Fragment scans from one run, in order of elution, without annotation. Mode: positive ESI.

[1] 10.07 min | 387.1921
> 152.006 7.34,
> 168.034 5.59,
> 169.029 6.99,
> 184.890 6.64,
> 191.014 6.47,
> 216.916 7.69,
> 255.121 9.27,
> 307.259 6.29,
> 341.198 8.22,
> 385.185 6.64,
> 385.217 7.87,
> 385.251 12.59,
> 385.316 6.29,
> 387.197 100.00

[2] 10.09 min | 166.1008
> 83.051 1.84,
> 84.041 1.91,
> 123.091 1.63,
> 124.086 70.02,
> 125.076 10.57,
> 126.041 1.84,
> 126.072 2.27,
> 126.113 1.63,
> 131.947 1.70,
> 148.090 10.50,
> 149.085 5.46,
> 166.098 100.00

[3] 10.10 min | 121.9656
> 95.060 12.76,
> 121.967 100.00

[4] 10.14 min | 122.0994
> 121.964 100.00,
> 122.066 6.62,
> 122.096 61.62

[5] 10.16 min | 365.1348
> 90.976 14.90,
> 158.963 12.87,
> 161.018 1.36,
> 162.927 1.41,
> 162.996 3.09,
> 195.102 2.14,
> 195.975 2.20,
> 226.951 16.48,
> 243.092 1.52,
> 253.776 1.88,
> 318.148 1.46,
> 363.167 4.86,
> 363.220 3.87,
> 365.134 100.00

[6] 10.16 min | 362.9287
> 80.949 16.98,
> 90.975 66.99,
> 128.002 8.95,
> 148.004 9.57,
> 158.964 100.00,
> 222.978 8.95,
> 224.105 11.11,
> 226.953 98.78,
> 278.108 12.04,
> 280.190 8.95,
> 344.980 10.19,
> 345.855 10.80,
> 361.149 29.00,
> 361.179 23.14

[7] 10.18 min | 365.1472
> 87.974 9.61,
> 90.975 68.24,
> 135.003 9.28,
> 148.005 8.61,
> 152.006 9.94,
> 158.963 52.00,
> 170.031 9.94,
> 178.020 9.61,
> 185.048 9.28,
> 191.017 10.60,
> 219.142 9.28,
> 226.952 100.00,
> 307.152 12.25,
> 323.047 9.61

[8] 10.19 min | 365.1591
> 90.976 61.51,
> 158.962 88.74,
> 162.976 7.95,
> 164.079 8.26,
> 193.081 8.87,
> 221.083 9.18,
> 226.952 100.00,
> 227.065 7.34,
> 233.028 8.87,
> 253.927 12.54,
> 321.915 13.16,
> 363.118 8.87,
> 363.160 16.52,
> 363.316 7.65

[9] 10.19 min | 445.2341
> 175.032 6.85,
> 195.971 6.56,
> 226.953 9.39,
> 243.946 5.51,
> 263.954 11.63,
> 311.144 7.75,
> 331.946 12.67,
> 341.196 13.42,
> 389.173 7.15,
> 399.237 10.28,
> 443.163 5.81,
> 443.300 12.22,
> 443.335 40.23,
> 445.237 100.00

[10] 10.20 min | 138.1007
> 84.044 3.76,
> 97.075 4.43,
> 121.070 7.75,
> 122.075 6.41,
> 125.152 4.43,
> 138.102 100.00

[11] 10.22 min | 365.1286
> 90.976 76.57,
> 104.009 8.69,
> 125.065 8.04,
> 158.963 100.00,
> 169.044 8.69,
> 170.201 10.94,
> 181.085 9.65,
> 182.839 11.90,
> 221.108 10.94,
> 226.953 60.47,
> 263.078 11.58,
> 269.796 8.69,
> 359.058 9.97,
> 363.154 11.26

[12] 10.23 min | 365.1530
> 90.976 100.00,
> 104.008 15.25,
> 158.964 63.34,
> 165.216 8.21,
> 170.037 9.97,
> 182.967 9.97,
> 184.890 8.21,
> 213.986 9.97,
> 226.953 70.97,
> 228.960 9.97,
> 231.068 12.32,
> 243.103 8.79,
> 363.177 18.47,
> 363.231 10.55

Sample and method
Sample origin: Homo sapiens
Acquired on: impact
Preparation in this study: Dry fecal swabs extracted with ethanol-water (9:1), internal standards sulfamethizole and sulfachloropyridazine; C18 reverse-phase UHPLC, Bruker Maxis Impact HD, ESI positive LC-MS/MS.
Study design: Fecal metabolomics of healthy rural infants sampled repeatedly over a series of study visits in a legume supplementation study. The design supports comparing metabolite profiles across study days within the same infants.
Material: feces
Time: day 0
Extract: ethanol-water (9:1)
Method: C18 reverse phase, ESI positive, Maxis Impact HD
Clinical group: healthy
Title: Malawi Legume Study
Accession: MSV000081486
